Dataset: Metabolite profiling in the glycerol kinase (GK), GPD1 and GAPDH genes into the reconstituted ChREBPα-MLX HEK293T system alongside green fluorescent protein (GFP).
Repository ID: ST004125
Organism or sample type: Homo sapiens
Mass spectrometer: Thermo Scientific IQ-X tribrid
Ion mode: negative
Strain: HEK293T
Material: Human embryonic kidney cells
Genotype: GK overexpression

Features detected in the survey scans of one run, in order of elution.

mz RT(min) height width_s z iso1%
160.007 5.60 3.9e4 23 - -
212.928 5.60 3.8e4 30 - -
146.028 5.60 3.8e4 10 - -
130.957 5.60 3.7e4 20 - -
367.118 5.60 3.7e4 14 - -
261.041 5.60 3.1e4 9 - -
119.035 5.60 3.0e4 18 - -
347.036 5.60 2.9e4 7 - -
112.040 5.60 2.9e4 23 - -
154.975 5.60 2.9e4 32 - -
242.078 5.60 2.8e4 7 - -
80.965 5.60 2.7e4 9 - -
196.065 5.60 2.7e4 21 - -
154.947 5.60 2.6e4 18 - -
116.051 5.60 2.5e4 7 - -
131.046 5.60 2.4e4 10 - -
254.939 5.60 2.4e4 14 - -
309.171 5.60 2.4e4 20 - -
137.940 5.60 2.3e4 29 - -
132.900 5.60 2.2e4 18 - -
183.041 5.60 2.2e4 9 - -
178.018 5.60 2.1e4 21 - -
140.072 5.60 2.1e4 21 - -
313.152 5.60 1.9e4 10 - -
82.030 5.60 1.8e4 9 - -
380.905 5.60 1.8e4 12 - -
503.087 5.60 1.8e4 6 - -
267.073 5.60 1.8e4 26 - -
170.082 5.60 1.7e4 18 - -
234.098 5.60 1.7e4 9 - -
110.061 5.60 1.7e4 7 - -
187.109 5.60 1.7e4 15 - -
352.945 5.60 1.6e4 12 - -
445.128 5.60 1.6e4 7 - -
228.099 5.60 1.5e4 24 - -
283.030 5.60 1.5e4 26 - -
440.872 5.60 1.5e4 12 - -
254.080 5.60 1.5e4 12 - -
132.954 5.60 1.4e4 27 - -
200.093 5.60 1.4e4 10 - -
156.066 5.60 1.4e4 26 - -
90.936 5.60 1.4e4 17 - -
128.032 5.60 1.4e4 17 - -
346.056 5.60 1.3e4 29 - -
135.030 5.62 2.1e5 10 1 6
110.899 5.62 2.1e5 10 - -
418.183 5.62 1.9e5 12 1 16
265.094 5.62 1.7e5 9 1 11
411.127 5.62 1.7e5 9 1 15
78.959 5.62 1.1e5 9 - -
198.954 5.62 1.0e5 15 - -
169.098 5.62 9.1e4 40 1 10
87.056 5.62 7.7e4 7 - -
129.067 5.62 7.0e4 9 - -
85.004 5.62 6.2e4 9 - -
252.941 5.62 6.0e4 12 - -
102.056 5.62 5.6e4 10 - -
132.946 5.62 5.5e4 21 - -
293.115 5.62 4.9e4 11 - -
201.088 5.62 4.5e4 20 - -
174.947 5.62 3.9e4 26 - -
112.896 5.62 3.8e4 10 - -
234.931 5.62 3.5e4 14 - -
311.912 5.62 3.5e4 15 - -
291.102 5.62 3.4e4 11 - -
204.065 5.62 3.2e4 9 - -
114.020 5.62 3.0e4 26 - -
287.911 5.62 2.9e4 35 - -
329.922 5.62 2.9e4 14 - -
111.020 5.62 2.9e4 10 - -
197.958 5.62 2.8e4 15 - -
71.014 5.62 2.6e4 9 - -
88.004 5.62 2.4e4 9 - -
99.926 5.62 2.2e4 12 - -
342.167 5.62 2.1e4 15 - -
187.019 5.62 1.8e4 12 - -
155.057 5.62 1.7e4 9 - -
233.924 5.62 1.7e4 32 - -
329.081 5.62 1.6e4 14 - -
350.948 5.62 1.6e4 12 - -
100.004 5.62 1.5e4 18 - -
125.036 5.62 1.4e4 21 - -
85.029 5.62 1.4e4 9 - -
251.945 5.62 1.3e4 15 - -
185.022 5.65 1.2e5 11 - -
259.130 5.65 1.2e5 21 1 12
141.067 5.65 6.1e4 23 - -
454.160 5.65 5.2e4 12 - -
180.053 5.65 3.9e4 7 - -
99.045 5.65 3.5e4 9 - -
211.109 5.65 2.8e4 24 - -
249.055 5.65 2.5e4 24 - -
142.087 5.65 2.4e4 14 - -
199.072 5.65 2.3e4 12 - -
456.157 5.65 2.0e4 9 - -
329.146 5.65 1.9e4 9 - -
756.298 5.65 1.8e4 6 - -
236.928 5.65 1.5e4 15 - -
347.092 5.65 1.4e4 7 - -
233.078 5.67 9.3e4 12 - -
